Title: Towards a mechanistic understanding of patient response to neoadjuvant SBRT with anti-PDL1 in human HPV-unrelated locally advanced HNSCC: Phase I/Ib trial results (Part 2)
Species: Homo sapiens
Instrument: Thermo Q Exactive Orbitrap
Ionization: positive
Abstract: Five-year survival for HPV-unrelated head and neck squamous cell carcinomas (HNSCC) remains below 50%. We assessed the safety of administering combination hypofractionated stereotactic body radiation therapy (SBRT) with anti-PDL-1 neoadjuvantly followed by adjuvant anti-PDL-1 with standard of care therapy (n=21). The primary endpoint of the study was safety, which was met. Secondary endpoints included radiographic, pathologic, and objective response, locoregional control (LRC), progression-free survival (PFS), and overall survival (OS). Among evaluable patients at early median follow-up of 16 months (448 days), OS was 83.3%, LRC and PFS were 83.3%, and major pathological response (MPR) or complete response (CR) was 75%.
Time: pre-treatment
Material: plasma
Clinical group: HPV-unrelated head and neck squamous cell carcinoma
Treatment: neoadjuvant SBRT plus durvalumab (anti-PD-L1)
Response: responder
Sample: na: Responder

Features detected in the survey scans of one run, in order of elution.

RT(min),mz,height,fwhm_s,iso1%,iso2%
1.54,324.216,1.1e5,13,-,-
1.54,236.074,1.1e5,30,-,-
1.54,144.138,9.6e4,14,-,-
1.54,162.149,8.9e4,11,-,-
1.54,155.974,7.8e4,56,-,-
1.54,117.102,7.5e4,14,-,-
1.54,115.954,7.2e4,43,-,-
1.54,148.097,6.9e4,19,-,-
1.54,293.884,5.3e4,39,-,-
1.54,160.133,5.2e4,12,-,-
1.54,141.102,5.2e4,11,-,-
1.54,196.091,4.6e4,57,-,-
1.54,330.915,4.5e4,20,-,-
1.54,229.055,4.4e4,15,-,-
1.54,124.097,4.3e4,29,-,-
1.54,293.911,4.2e4,20,-,-
1.54,385.991,4.1e4,9,-,-
1.54,292.913,3.3e4,8,-,-
1.54,83.085,3.3e4,11,-,-
1.54,192.967,3.2e4,12,-,-
1.54,112.076,3.2e4,6,-,-
1.54,279.894,3.2e4,6,-,-
1.54,234.956,3.1e4,2,-,-
1.54,236.947,3.0e4,2,-,-
1.54,130.123,3.0e4,2,-,-
1.54,127.087,2.9e4,5,-,-
1.54,123.117,2.8e4,5,-,-
1.54,155.933,2.8e4,2,-,-
1.55,112.520,1.5e5,5,-,-
1.55,149.940,9.7e4,29,-,-
1.55,298.894,3.8e4,11,-,-
1.55,278.896,2.9e4,3,-,-
1.56,92.071,3.6e4,15,-,-
1.56,290.159,3.0e4,4,-,-
1.56,99.014,5.5e4,4,-,-
1.56,101.079,3.3e4,6,-,-
1.56,114.965,2.6e4,4,-,-
1.57,223.080,2.9e4,3,-,-
1.58,187.981,4.4e4,12,-,-
1.58,180.034,3.0e4,4,-,-
1.58,153.127,2.5e4,1,-,-
1.59,224.076,2.6e5,12,-,-
1.59,215.128,4.9e4,54,-,-
1.60,99.014,5.8e4,2,-,-
1.60,139.112,3.1e4,10,-,-
1.60,323.885,7.2e4,45,-,-
1.60,326.879,3.7e4,2,-,-
1.60,197.001,3.7e4,17,-,-
1.60,185.153,3.5e4,7,-,-
1.60,236.947,3.4e4,6,-,-
1.60,171.138,3.3e4,11,-,-
1.60,166.999,3.2e4,2,-,-
1.60,251.074,3.0e4,2,-,-
1.60,127.087,3.0e4,6,-,-
1.61,202.974,5.0e4,33,-,-
1.61,195.088,3.3e4,14,-,-
1.62,280.162,1.9e5,61,-,-
1.62,193.965,1.2e5,44,-,-
1.62,211.136,4.9e4,22,-,-
1.62,215.010,4.3e4,8,-,-
1.62,102.066,4.2e4,8,-,-
1.62,157.974,4.0e4,35,-,-
1.62,125.060,3.7e4,10,-,-
1.62,98.096,3.5e4,5,-,-
1.62,221.994,3.3e4,7,-,-
1.62,297.897,3.2e4,6,-,-
1.62,101.079,3.2e4,2,-,-
1.62,114.971,3.2e4,10,-,-
1.62,170.961,3.0e4,2,-,-
1.63,118.978,7.5e4,47,-,-
1.63,99.014,6.9e4,2,-,-
1.63,303.921,4.2e4,44,-,-
1.63,176.983,4.0e4,6,-,-
1.63,195.962,3.9e4,17,-,-
1.63,101.096,3.0e4,4,-,-
1.63,169.997,2.9e4,6,-,-
1.63,278.896,2.9e4,3,-,-
1.63,124.039,2.9e4,12,-,-
1.63,210.009,2.5e4,3,-,-
1.63,143.931,4.7e4,38,-,-
1.63,122.060,4.1e4,35,-,-
1.64,79.018,3.3e4,3,-,-
1.64,138.055,3.2e4,5,-,-
1.64,122.547,5.8e4,4,-,-
1.64,133.530,4.3e4,3,-,-
1.64,99.080,3.7e4,26,-,-
1.67,291.950,4.6e4,48,-,-
1.68,224.128,7.5e4,14,-,-
1.68,351.020,3.6e4,6,-,-
1.68,193.034,3.4e4,4,-,-
1.68,186.956,2.1e5,30,-,-
1.68,255.231,6.4e4,56,-,-
1.68,307.083,3.5e4,5,-,-
1.68,127.039,3.4e4,10,-,-
1.68,157.122,3.3e4,4,-,-
1.68,385.991,3.2e4,2,-,-
1.68,166.999,3.2e4,2,-,-
1.68,198.978,3.0e4,3,-,-
1.68,310.898,2.8e4,3,-,-
1.68,123.117,2.7e4,2,-,-
1.69,199.988,4.3e5,30,-,-
1.69,100.967,2.3e5,50,-,-
1.69,242.982,2.1e5,52,-,-
1.69,88.112,1.6e5,10,-,-
1.69,125.071,1.2e5,5,-,-
1.69,176.972,1.1e5,31,-,-
1.69,99.014,5.4e4,2,-,-
1.69,306.916,3.7e4,10,-,-
1.69,279.894,3.5e4,5,-,-
1.69,238.004,3.2e4,5,-,-
1.69,132.048,3.2e4,8,-,-
1.69,97.040,2.9e4,4,-,-
1.70,112.520,1.7e5,7,-,-
1.70,247.166,1.3e5,1,-,-
1.70,129.102,9.4e4,2,-,-
1.70,307.889,5.9e4,19,-,-
1.70,102.508,4.5e4,9,-,-
1.70,156.966,4.3e4,27,-,-
1.70,354.284,3.8e4,22,-,-
1.70,338.016,3.6e4,6,-,-
1.70,107.019,3.0e4,3,-,-
1.70,227.102,1.2e5,1,-,-
1.70,208.133,9.1e4,1,-,-
1.70,116.143,4.8e4,1,-,-
1.70,285.908,4.1e4,26,-,-
1.70,241.216,3.6e4,7,-,-
1.71,120.081,2.8e5,3,-,-
1.71,195.123,4.0e5,2,-,-
1.71,128.951,3.7e5,26,-,-
1.71,281.113,3.1e5,1,-,-
1.71,140.951,1.4e5,55,-,-
1.71,132.035,9.6e4,2,-,-
1.71,220.118,8.9e4,2,-,-
1.71,237.020,5.0e4,8,-,-
1.72,145.979,3.9e5,2,-,-
1.72,171.149,3.6e5,74,-,-
1.72,148.953,3.2e5,2,-,-
1.72,74.096,2.3e5,6,-,-
1.72,147.977,1.8e5,1,-,-
1.72,111.984,1.6e5,19,-,-
1.72,150.951,1.4e5,2,-,-
1.72,356.009,1.3e5,10,-,-
1.72,157.083,1.2e5,3,-,-
1.72,166.964,1.1e5,1,-,-
1.72,301.141,6.7e4,18,-,-
1.72,125.964,6.1e4,55,-,-
1.72,112.519,3.2e5,2,-,-
1.72,334.911,2.5e5,21,-,-
1.72,126.091,2.5e5,1,-,-
1.72,142.991,2.4e5,60,-,-
1.72,219.043,2.1e5,2,-,-
1.72,89.060,2.1e5,20,-,-
1.72,69.045,1.8e5,5,-,-
1.72,125.972,1.8e5,47,-,-
1.72,180.159,1.6e5,29,-,-
1.72,141.989,1.6e5,12,-,-
1.72,171.035,1.4e5,10,-,-
1.72,143.118,1.2e5,2,-,-
1.72,324.883,1.1e5,31,-,-
1.72,152.128,1.1e5,2,-,-
1.72,113.517,1.0e5,1,-,-
1.72,331.914,9.7e4,6,-,-
1.72,156.981,8.3e4,5,-,-
1.72,332.916,7.6e4,4,-,-
1.72,127.968,7.4e4,6,-,-
1.72,224.988,6.0e4,6,-,-
1.73,132.081,4.4e5,2,-,-
1.73,308.019,4.2e5,1,-,-
1.73,109.101,4.1e5,1,-,-
1.73,89.507,3.8e5,11,-,-
1.73,121.028,3.4e5,2,-,-
1.73,270.154,3.2e5,1,-,-
1.73,227.079,3.1e5,1,-,-
1.73,146.117,2.8e5,1,-,-
1.73,130.065,2.6e5,1,-,-
1.73,196.060,2.2e5,2,-,-
1.73,98.961,2.2e5,65,-,-
1.73,316.082,2.1e5,2,-,-
1.73,93.070,2.1e5,1,-,-
1.73,81.070,2.1e5,1,-,-
1.73,108.023,1.9e5,10,-,-
1.73,81.520,1.5e5,2,-,-
1.73,166.990,1.3e5,3,-,-
1.73,199.001,1.2e5,46,-,-
1.73,116.524,1.1e5,4,-,-
1.73,143.072,1.1e5,2,-,-
1.73,78.999,9.3e4,2,-,-
1.73,200.996,8.4e4,5,-,-
1.73,151.112,8.3e4,4,-,-
1.73,376.123,7.8e4,1,-,-
1.73,119.957,7.5e4,48,-,-
1.74,201.008,3.6e5,6,-,-
1.74,137.987,3.0e5,5,-,-
1.74,143.981,3.0e5,28,-,-
1.74,150.996,2.7e5,6,-,-
1.74,100.513,2.4e5,51,-,-
1.74,203.994,1.6e5,5,-,-
1.74,149.988,1.3e5,5,-,-
1.74,195.113,1.2e5,2,-,-
1.74,196.993,1.1e5,3,-,-
1.74,115.075,8.4e4,5,-,-
1.74,111.968,8.0e4,4,-,-
1.74,125.529,7.9e4,3,-,-
1.74,310.022,7.3e4,4,-,-
1.74,221.993,6.9e4,2,-,-
1.74,169.122,6.6e4,27,-,-
1.74,69.994,6.0e4,2,-,-
1.74,155.990,5.2e4,4,-,-
1.74,177.952,4.4e5,46,-,-
1.74,297.154,3.9e5,1,-,-
1.74,120.044,3.0e5,1,-,-
1.74,186.986,3.0e5,46,-,-
1.74,188.978,2.0e5,51,-,-
1.74,242.034,1.9e5,5,-,-
1.74,152.995,1.8e5,12,-,-
1.74,436.243,1.7e5,2,-,-
1.74,333.913,1.5e5,21,-,-
1.74,167.107,1.4e5,6,-,-
1.74,142.984,1.2e5,5,-,-
1.74,100.957,1.1e5,58,-,-
1.74,79.498,1.1e5,49,-,-
1.74,152.071,6.9e4,3,-,-
1.75,227.175,4.5e5,2,-,-
1.75,378.274,4.4e5,2,-,-
1.75,81.053,2.2e5,8,-,-
1.75,178.086,1.8e5,1,-,-
1.75,143.107,1.1e5,2,-,-
1.75,85.077,7.5e4,3,-,-
1.75,390.139,3.7e5,2,-,-
1.75,434.203,1.8e5,1,-,-
1.75,187.096,1.4e5,3,-,-
1.75,328.190,1.2e5,1,-,-
1.75,130.522,8.0e4,3,-,-
1.75,112.967,7.8e4,11,-,-
1.76,446.259,4.7e5,2,-,-
1.76,196.133,1.3e5,2,-,-
1.76,241.203,4.7e5,1,-,-
1.76,972.262,4.4e5,1,-,-
1.76,180.102,2.5e5,1,-,-
1.76,663.957,1.9e5,1,-,-
1.76,85.078,1.5e5,6,-,-
1.76,148.112,1.3e5,2,-,-
1.76,824.180,1.1e5,2,-,-
1.77,356.133,4.7e5,2,-,-
1.77,446.165,4.3e5,2,-,-
1.77,340.259,3.6e5,1,-,-
1.77,91.054,2.8e5,2,-,-
1.77,248.091,2.7e5,1,-,-
1.77,943.254,2.4e5,1,-,-
1.77,829.694,2.1e5,2,-,-
1.77,972.060,2.1e5,1,-,-
1.77,158.991,2.0e5,11,-,-
1.77,247.107,2.0e5,1,-,-
1.77,111.039,1.1e5,3,-,-
1.77,453.342,2.3e5,1,-,-
1.77,882.246,1.6e5,2,-,-
1.78,966.610,2.3e5,3,-,-
1.78,121.101,1.9e5,1,-,-
1.78,824.753,1.6e5,2,-,-
1.78,324.159,1.5e5,1,-,-
1.78,132.035,1.3e5,4,-,-
1.78,189.148,1.3e5,1,-,-
1.78,112.519,4.1e5,7,-,-
1.78,171.138,2.8e5,2,-,-
1.79,397.149,4.6e5,2,-,-
1.79,444.197,4.1e5,2,-,-
1.79,966.555,3.2e5,2,-,-
1.79,118.065,3.1e5,3,-,-
1.79,105.033,2.3e5,3,-,-
1.79,185.165,2.3e5,2,-,-
1.79,966.718,1.5e5,2,-,-
1.79,887.649,1.4e5,3,-,-
1.79,210.127,9.5e4,9,-,-
1.79,379.138,3.9e5,2,-,-
1.79,966.441,3.2e5,3,-,-
1.79,423.163,3.0e5,2,-,-
1.79,966.665,2.1e5,2,-,-
1.79,959.327,2.0e5,1,-,-
1.79,257.168,1.8e5,3,-,-
1.79,383.170,1.8e5,2,-,-
1.79,437.142,1.8e5,2,-,-
1.79,131.085,1.1e5,1,-,-
1.79,340.191,1.1e5,2,-,-
1.79,881.845,9.6e4,3,-,-
1.80,145.101,4.7e5,2,-,-
1.80,163.075,4.7e5,2,-,-
1.80,115.054,4.4e5,2,-,-
1.80,401.180,3.4e5,2,-,-
1.80,428.154,3.3e5,2,-,-
1.80,147.080,3.0e5,2,-,-
1.80,496.110,2.6e5,2,-,-
1.80,237.112,2.5e5,2,-,-
1.80,455.083,2.4e5,2,-,-
1.80,254.138,2.2e5,1,-,-
1.80,173.096,2.1e5,1,-,-
1.80,453.083,2.1e5,2,-,-
1.80,413.144,2.0e5,2,-,-
1.80,119.085,1.8e5,2,-,-
1.80,120.025,1.8e5,3,-,-
1.80,317.138,1.7e5,2,-,-
1.80,354.170,1.7e5,2,-,-
1.80,330.227,1.7e5,3,-,-
1.80,467.063,1.7e5,1,-,-
1.80,299.127,1.6e5,2,-,-
1.80,815.352,1.6e5,2,-,-
1.80,169.122,1.1e5,5,-,-
1.80,279.133,9.1e4,1,-,-
1.80,149.117,8.9e4,2,-,-
1.81,456.081,4.4e5,2,-,-
1.81,294.185,3.9e5,1,-,-
1.81,470.061,3.4e5,2,-,-
1.81,497.108,2.3e5,3,-,-
1.81,508.089,1.5e5,2,-,-
1.81,469.062,1.5e5,2,-,-
1.81,276.062,1.4e5,2,-,-
1.81,501.089,1.4e5,2,-,-
1.81,203.106,4.6e5,2,-,-
1.81,458.201,2.8e5,2,-,-
1.81,364.197,1.9e5,1,-,-
1.81,175.112,1.7e5,1,-,-
1.81,260.067,1.4e5,2,-,-
1.81,259.165,1.3e5,1,-,-
1.81,93.037,1.2e5,3,-,-
1.81,169.086,9.7e4,3,-,-
1.81,492.059,8.5e4,3,-,-
1.81,183.101,8.3e4,3,-,-
1.82,137.096,3.4e5,2,-,-
1.82,100.039,2.5e5,1,-,-
1.82,210.112,2.4e5,1,-,-
1.82,332.243,1.7e5,1,-,-
1.82,406.207,1.7e5,1,-,-
1.82,155.993,9.4e4,4,-,-
1.82,195.138,9.0e4,3,-,-
1.82,123.080,7.3e4,3,-,-
1.82,110.522,3.1e5,5,-,-
1.82,109.101,6.7e4,2,-,-
1.83,284.206,3.4e5,2,-,-
1.83,294.133,3.0e5,2,-,-
1.83,312.216,2.3e5,2,-,-
1.83,211.144,2.0e5,2,-,-
1.83,182.022,1.9e5,10,-,-
1.83,224.011,1.8e5,10,-,-
1.83,130.522,1.7e5,7,-,-
1.83,314.159,1.5e5,1,-,-
1.83,177.102,1.2e5,2,-,-
1.83,247.107,1.2e5,2,-,-
1.83,185.007,1.1e5,4,-,-
1.83,113.071,1.1e5,5,-,-
1.83,123.040,1.0e5,5,-,-
1.83,165.983,9.5e4,5,-,-
1.83,125.972,8.6e4,5,-,-
1.83,86.096,8.3e4,5,-,-
1.83,272.032,7.9e4,2,-,-
1.83,195.020,7.7e4,5,-,-
1.83,199.999,7.7e4,3,-,-
1.83,85.067,7.6e4,3,-,-
1.83,100.957,6.8e4,5,-,-
1.83,344.228,6.5e4,2,-,-
1.83,165.031,6.2e4,4,-,-
1.83,205.086,5.9e4,3,-,-
1.83,402.154,2.0e5,2,-,-
1.83,271.165,1.9e5,1,-,-
1.83,419.181,1.7e5,1,-,-
1.83,452.248,1.7e5,2,-,-
1.83,88.112,1.4e5,5,-,-
1.83,344.014,1.2e5,6,-,-
1.83,560.306,1.1e5,2,-,-
1.83,245.128,1.1e5,1,-,-
1.83,190.979,1.1e5,4,-,-
1.83,151.097,1.1e5,5,-,-
1.83,151.035,9.1e4,2,-,-
1.83,192.022,8.8e4,4,-,-
1.83,190.050,7.9e4,5,-,-
1.83,162.983,6.7e4,4,-,-
1.83,133.101,5.8e4,3,-,-
1.83,97.514,5.1e4,3,-,-
1.83,97.991,4.0e4,3,-,-
1.84,119.049,2.9e5,2,-,-
1.84,81.045,2.8e5,11,-,-
1.84,194.081,2.4e5,2,-,-
1.84,523.358,2.3e5,5,-,-
1.84,116.524,1.5e5,6,-,-
1.84,270.040,1.4e5,3,-,-
1.84,162.091,1.1e5,2,-,-
1.84,334.911,1.1e5,3,-,-
1.84,280.162,1.1e5,6,-,-
1.84,333.914,1.0e5,3,-,-
1.84,302.232,1.0e5,2,-,-
1.84,125.071,9.8e4,3,-,-
1.84,149.988,9.4e4,5,-,-
1.84,142.984,8.8e4,3,-,-
1.84,102.055,8.3e4,5,-,-
1.84,183.988,7.5e4,2,-,-
1.84,297.645,7.5e4,2,-,-
1.84,142.987,7.5e4,3,-,-
1.84,518.321,6.5e4,2,-,-
1.84,196.993,5.3e4,2,-,-
1.84,118.527,5.2e4,3,-,-
1.84,158.154,5.1e4,3,-,-
1.84,193.122,4.6e4,2,-,-
